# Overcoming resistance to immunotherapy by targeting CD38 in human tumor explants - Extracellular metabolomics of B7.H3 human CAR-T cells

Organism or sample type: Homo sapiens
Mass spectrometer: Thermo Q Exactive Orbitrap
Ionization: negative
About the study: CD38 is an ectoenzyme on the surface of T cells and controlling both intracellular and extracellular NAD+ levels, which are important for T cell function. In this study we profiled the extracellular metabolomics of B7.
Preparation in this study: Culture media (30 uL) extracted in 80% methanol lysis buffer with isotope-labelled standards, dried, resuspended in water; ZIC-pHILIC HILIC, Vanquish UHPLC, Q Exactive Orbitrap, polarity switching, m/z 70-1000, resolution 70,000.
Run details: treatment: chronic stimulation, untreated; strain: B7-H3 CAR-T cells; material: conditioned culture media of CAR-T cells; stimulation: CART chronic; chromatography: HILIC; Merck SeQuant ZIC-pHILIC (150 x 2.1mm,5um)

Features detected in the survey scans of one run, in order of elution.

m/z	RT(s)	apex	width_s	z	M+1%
378.885	1068	1.5e6	30	-	-
754.753	1068	1.4e6	17	-	-
951.190	1068	1.4e6	18	2	73
944.359	1068	1.3e6	18	-	-
966.347	1068	1.0e6	25	-	-
888.042	1068	9.5e5	17	-	-
454.851	1068	9.4e5	16	-	-
70.313	1068	9.1e5	24	-	-
73.977	1068	8.6e5	23	-	-
697.440	1068	8.6e5	14	-	-
268.938	1068	8.3e5	24	-	-
76.198	1068	8.0e5	23	-	-
207.953	1068	8.0e5	31	-	-
103.411	1068	7.6e5	23	-	-
102.990	1068	7.4e5	29	-	-
759.761	1068	7.3e5	18	-	-
705.772	1068	7.2e5	22	-	-
237.931	1068	6.9e5	19	-	-
507.332	1068	5.9e5	14	-	-
449.859	1068	5.5e5	24	-	-
485.852	1068	5.2e5	9	-	-
100.218	1068	5.0e5	27	-	-
99.746	1068	5.0e5	21	-	-
813.736	1069	2.3e6	17	-	-
270.928	1069	2.3e6	31	-	-
803.070	1069	2.1e6	18	-	-
294.920	1069	1.9e6	22	-	-
389.876	1069	1.7e6	9	-	-
683.775	1069	1.7e6	21	3	83
732.761	1069	1.4e6	7	-	-
188.956	1069	1.1e6	36	-	-
73.978	1069	1.1e6	22	-	-
376.906	1069	1.1e6	16	-	-
343.896	1069	1.1e6	29	-	-
165.973	1069	8.4e5	17	-	-
416.898	1069	8.0e5	30	-	-
586.817	1069	8.0e5	24	-	-
417.861	1069	7.4e5	11	-	-
547.324	1069	6.8e5	21	-	-
83.725	1069	3.8e5	30	-	-
180.970	1069	3.5e5	34	-	-
303.908	1070	1.9e6	21	-	-
124.971	1070	8.9e5	29	-	-
323.904	1070	8.6e5	25	-	-
482.870	1070	8.5e5	23	-	-
923.363	1070	7.8e5	11	-	-
724.774	1070	5.6e5	7	-	-
687.280	1070	5.4e5	25	-	-
508.834	1072	2.4e6	24	-	-
82.975	1072	1.0e6	18	-	-
334.922	1072	5.8e5	26	-	-
222.926	1072	5.0e5	16	-	-
434.855	1072	4.9e5	9	-	-
162.946	1072	4.2e5	9	-	-
162.971	1072	4.2e5	13	-	-
749.763	1073	2.2e6	23	-	-
162.965	1073	1.8e6	33	-	-
228.941	1073	1.6e6	33	-	-
334.912	1073	1.3e6	29	-	-
101.989	1073	9.6e5	33	-	-
972.685	1073	8.0e5	24	-	-
184.963	1073	4.4e5	11	-	-
228.947	1074	7.6e5	36	-	-
85.029	1074	4.5e5	15	-	-
958.675	1075	8.5e5	9	-	-
208.954	1075	5.3e5	33	-	-
163.015	1075	5.1e5	34	-	-
187.959	1075	3.8e5	9	-	-
376.886	1076	4.7e5	11	-	-
182.988	1076	3.6e5	11	-	-
439.862	1076	2.7e5	8	-	-
688.765	1077	7.1e5	9	-	-
737.417	1077	4.9e5	9	-	-
266.928	1077	4.0e5	21	-	-
832.713	1078	1.4e6	9	-	-
938.676	1078	9.6e5	6	-	-
830.051	1078	9.3e5	7	-	-
724.087	1078	7.2e5	7	-	-
794.730	1078	7.1e5	7	-	-
900.694	1078	6.4e5	8	-	-
188.930	1078	4.3e5	17	-	-
122.972	1078	4.0e5	11	-	-
162.953	1080	1.5e6	9	-	-
843.385	1080	1.2e6	6	-	-
905.692	1080	1.0e6	8	-	-
780.233	1080	8.6e5	6	2	57
621.286	1080	7.0e5	5	2	96
694.265	1080	6.0e5	7	-	-
759.409	1080	5.7e5	9	-	-
747.247	1080	5.1e5	7	-	-
378.903	1080	5.0e5	7	-	-
554.811	1080	4.5e5	8	-	-
779.732	1081	2.6e6	9	1	19
799.727	1081	1.7e6	8	1	24
852.711	1081	1.4e6	6	-	-
376.370	1081	1.3e6	8	2	66
356.374	1081	1.2e6	10	-	-
662.775	1081	1.0e6	6	-	-
924.682	1081	7.4e5	9	-	-
774.729	1081	6.9e5	8	-	-
641.281	1081	6.8e5	7	2	97
568.302	1081	4.8e5	7	-	-
715.758	1081	4.1e5	10	-	-
462.338	1081	3.4e5	5	-	-
461.836	1082	2.4e6	9	1	17
409.356	1082	1.5e6	8	-	-
885.695	1082	1.3e6	10	-	-
787.719	1082	1.2e6	7	1	24
124.040	1082	1.0e6	92	-	-
534.813	1082	9.2e5	10	-	-
808.060	1082	8.9e5	11	-	-
727.250	1082	7.8e5	7	2	93
860.699	1082	7.2e5	5	-	-
682.256	1082	5.6e5	6	-	-
880.696	1082	5.2e5	11	-	-
948.669	1082	4.1e5	6	-	-
606.788	1082	3.6e5	9	-	-
228.957	1082	2.6e5	7	-	-
701.750	1083	2.2e6	6	-	-
681.755	1083	2.2e6	6	1	36
668.763	1083	1.9e6	8	-	-
648.766	1083	1.9e6	7	-	-
342.882	1083	1.8e6	7	-	-
575.788	1083	1.7e6	7	-	-
500.823	1083	1.5e6	10	-	-
595.784	1083	1.5e6	7	-	-
302.890	1083	1.2e6	10	-	-
754.734	1083	1.2e6	7	-	-
807.715	1083	9.1e5	7	-	-
762.721	1083	8.5e5	6	-	-
848.689	1083	5.3e5	6	-	-
913.679	1083	5.0e5	5	-	-
629.273	1083	4.9e5	5	-	-
542.801	1083	4.4e5	6	-	-
964.640	1083	3.6e5	8	-	-
394.860	1083	3.6e5	13	-	-
708.756	1083	2.9e5	9	-	-
856.676	1084	2.4e6	8	1	15
469.823	1084	1.7e6	8	1	13
636.758	1084	1.5e6	7	1	39
962.640	1084	1.4e6	7	-	-
689.741	1084	1.3e6	7	1	29
656.754	1084	1.1e6	6	1	39
742.723	1084	9.0e5	6	1	34
232.924	1084	6.6e5	22	-	-
795.706	1084	6.1e5	6	-	-
815.702	1084	5.8e5	6	-	-
670.762	1084	4.8e5	7	-	-
372.878	1084	3.9e5	8	-	-
496.826	1084	3.5e5	8	-	-
312.893	1084	2.8e5	8	-	-
690.244	1084	2.7e5	7	-	-
123.056	1084	2.7e5	7	-	-
750.711	1085	2.2e6	8	1	18
288.895	1085	1.9e6	14	-	-
603.771	1085	1.2e6	5	-	-
583.775	1085	1.0e6	8	-	-
709.737	1085	9.4e5	6	1	38
684.739	1085	9.4e5	9	-	-
697.728	1085	9.2e5	6	1	29
717.724	1085	8.1e5	6	-	-
611.759	1085	7.0e5	7	1	54
580.770	1085	5.9e5	9	-	-
770.708	1085	5.6e5	8	-	-
417.343	1085	5.6e5	8	-	-
646.744	1085	5.4e5	8	-	-
705.714	1085	5.1e5	7	-	-
550.787	1085	4.7e5	5	-	-
664.740	1085	4.5e5	8	1	52
272.900	1085	3.9e5	15	-	-
864.662	1085	3.3e5	6	-	-
678.751	1085	3.2e5	5	-	-
724.732	1085	2.7e5	6	-	-
378.865	1085	2.7e5	10	-	-
786.682	1085	2.5e5	7	-	-
328.887	1086	1.7e6	11	-	-
516.797	1086	1.2e6	10	-	-
591.761	1086	6.3e5	8	-	-
978.614	1086	5.7e5	8	-	-
672.727	1086	5.5e5	8	1	58
686.738	1086	4.6e5	7	-	-
364.361	1086	4.3e5	8	-	-
728.727	1086	3.5e5	5	-	-
558.776	1086	3.4e5	8	-	-
286.896	1086	2.9e5	10	-	-
433.316	1086	2.8e5	9	-	-
293.898	1086	2.6e5	10	-	-
371.846	1088	2.3e6	9	1	21
660.718	1088	2.0e6	9	1	18
222.923	1088	1.8e6	15	-	-
766.685	1088	1.5e6	9	-	-
391.842	1088	1.3e6	9	1	37
477.810	1088	1.2e6	8	1	38
485.797	1088	1.0e6	9	1	32
872.650	1088	1.0e6	8	-	-
700.712	1088	7.3e5	8	-	-
599.749	1088	6.1e5	8	-	-
619.746	1088	5.7e5	8	1	62
622.763	1088	3.8e5	10	-	-
725.711	1088	3.6e5	7	-	-
358.856	1088	3.4e5	8	-	-
778.695	1088	2.7e5	6	-	-
158.950	1088	2.7e5	15	-	-
493.784	1089	7.9e5	8	1	39
888.623	1089	6.7e5	8	-	-
652.731	1089	6.6e5	7	1	60
638.737	1089	5.7e5	9	-	-
410.833	1089	4.9e5	12	-	-
607.735	1089	4.8e5	9	1	39
713.702	1089	4.1e5	7	-	-
627.733	1089	4.0e5	6	1	58
994.588	1089	3.6e5	6	-	-
425.330	1089	3.5e5	12	-	-
566.762	1089	3.0e5	8	-	-
806.677	1089	2.7e5	8	-	-
768.684	1089	2.7e5	7	-	-
518.795	1089	2.6e5	8	-	-
890.622	1089	2.4e5	7	-	-
594.746	1090	2.1e6	9	-	-
304.869	1090	1.6e6	14	-	-
676.694	1090	1.3e6	8	1	19
532.771	1090	1.1e6	10	-	-
379.833	1090	9.3e5	7	1	24
300.872	1090	9.0e5	13	-	-
782.659	1090	8.7e5	9	1	20
399.829	1090	5.6e5	8	1	26
218.926	1090	4.7e5	15	-	-
596.744	1090	4.4e5	8	-	-
716.686	1090	3.9e5	8	-	-
718.685	1090	3.7e5	6	-	-
688.703	1090	3.4e5	8	-	-
407.816	1090	3.2e5	8	1	38
668.706	1090	3.0e5	10	-	-
550.743	1090	2.8e5	10	-	-
306.867	1090	2.7e5	13	-	-
774.672	1090	2.7e5	7	1	55
156.952	1091	2.7e6	20	-	-
504.755	1091	2.2e6	12	-	-
570.728	1091	2.1e6	10	1	6
440.802	1091	1.2e6	9	1	38
610.721	1091	1.2e6	9	-	-
548.744	1091	8.3e5	12	-	-
344.861	1091	7.6e5	12	-	-
221.890	1091	7.2e5	16	-	-
506.753	1091	6.6e5	13	-	-
904.596	1091	6.0e5	7	-	-
426.807	1091	6.0e5	13	-	-
798.632	1091	5.7e5	10	1	28
501.771	1091	5.4e5	10	-	-
282.887	1091	5.0e5	15	-	-
615.724	1091	4.7e5	7	1	45
654.711	1091	3.9e5	9	-	-
635.720	1091	3.8e5	8	-	-
729.675	1091	3.7e5	8	1	41
612.720	1091	3.2e5	10	-	-
920.570	1091	3.0e5	12	-	-
696.690	1091	2.7e5	7	-	-
732.659	1091	2.6e5	9	-	-
384.815	1092	1.7e6	14	-	-
161.957	1092	9.7e5	16	-	-
222.891	1092	4.5e5	14	-	-
814.605	1092	3.9e5	10	-	-
588.699	1092	3.4e5	13	-	-
509.757	1092	3.4e5	7	-	-
387.820	1092	3.0e5	12	-	-
670.684	1092	2.9e5	10	-	-
180.938	1092	2.8e5	8	-	-
282.902	1092	2.7e5	13	-	-
692.668	1093	6.2e5	13	1	29
119.001	1093	5.5e5	19	-	-
626.695	1093	4.3e5	10	-	-
404.825	1093	3.4e5	14	-	-
322.841	1093	3.2e5	12	-	-
502.770	1093	2.9e5	9	-	-
278.851	1094	1.7e6	16	-	-
520.729	1094	8.7e5	12	-	-
196.906	1094	5.2e5	14	-	-
564.720	1094	4.9e5	13	-	-
482.735	1094	4.6e5	15	-	-
456.776	1094	4.3e5	10	1	47
420.799	1094	3.7e5	13	-	-
383.821	1094	3.5e5	13	-	-
260.905	1094	3.4e5	15	-	-
522.727	1094	2.8e5	12	-	-
72.969	1096	2.7e6	22	-	-
154.915	1096	1.7e6	17	-	-
320.843	1096	1.2e6	15	-	-
400.789	1096	9.1e5	15	-	-
586.701	1096	8.9e5	14	-	-
141.973	1096	6.9e5	23	-	-
442.781	1096	4.2e5	14	-	-
238.897	1096	4.0e5	16	-	-
360.835	1096	3.6e5	13	-	-
708.641	1096	3.4e5	13	-	-
298.861	1096	2.8e5	14	-	-
480.737	1097	1.2e6	14	-	-
216.915	1097	8.0e5	17	-	-
360.797	1097	7.8e5	15	-	-
91.022	1097	4.9e5	74	-	-
177.931	1097	2.7e5	17	-	-
416.763	1097	2.6e5	13	-	-
292.827	1098	1.2e6	15	-	-
97.984	1098	5.0e5	23	-	-
374.773	1098	3.8e5	12	-	-
294.825	1098	3.7e5	15	-	-
580.693	1098	2.5e5	15	-	-
414.765	1099	7.3e5	16	-	-
336.817	1099	5.1e5	16	-	-
602.675	1099	4.4e5	15	-	-
496.711	1099	2.9e5	18	-	-
156.913	1099	2.6e5	16	-	-
94.993	1112	7.5e5	7	-	-
334.896	1121	1.4e6	17	-	-
416.841	1121	1.3e6	17	1	5
268.924	1121	1.1e6	17	-	-
400.868	1121	1.0e6	8	-	-
294.903	1121	9.3e5	37	-	-
456.834	1121	5.8e5	16	-	-
440.860	1121	3.9e5	8	-	-
522.805	1121	3.6e5	16	-	-
355.872	1121	3.2e5	4	-	-
538.779	1121	3.0e5	13	-	-
408.854	1121	2.5e5	8	-	-
116.928	1127	2.0e6	32	-	-
94.993	1130	8.5e5	12	-	-
95.980	1135	8.5e5	74	-	-
96.977	1135	5.6e5	74	-	-
94.993	1143	1.0e6	11	-	-
683.270	1152	1.3e6	32	-	-
96.977	1154	5.5e5	40	-	-
684.273	1159	3.9e5	32	-	-
94.993	1167	1.0e6	8	-	-
122.967	1168	1.1e6	5	-	-
116.928	1176	2.0e6	25	-	-
94.993	1180	1.1e6	11	-	-
130.087	1185	6.7e5	11	-	-
95.980	1188	7.0e5	16	-	-
83.025	1196	7.6e5	7	-	-
111.020	1196	3.6e5	5	-	-
86.025	1196	3.5e5	5	-	-
96.009	1196	3.1e5	5	-	-
100.004	1196	3.0e5	6	-	-
99.020	1196	2.7e5	5	-	-
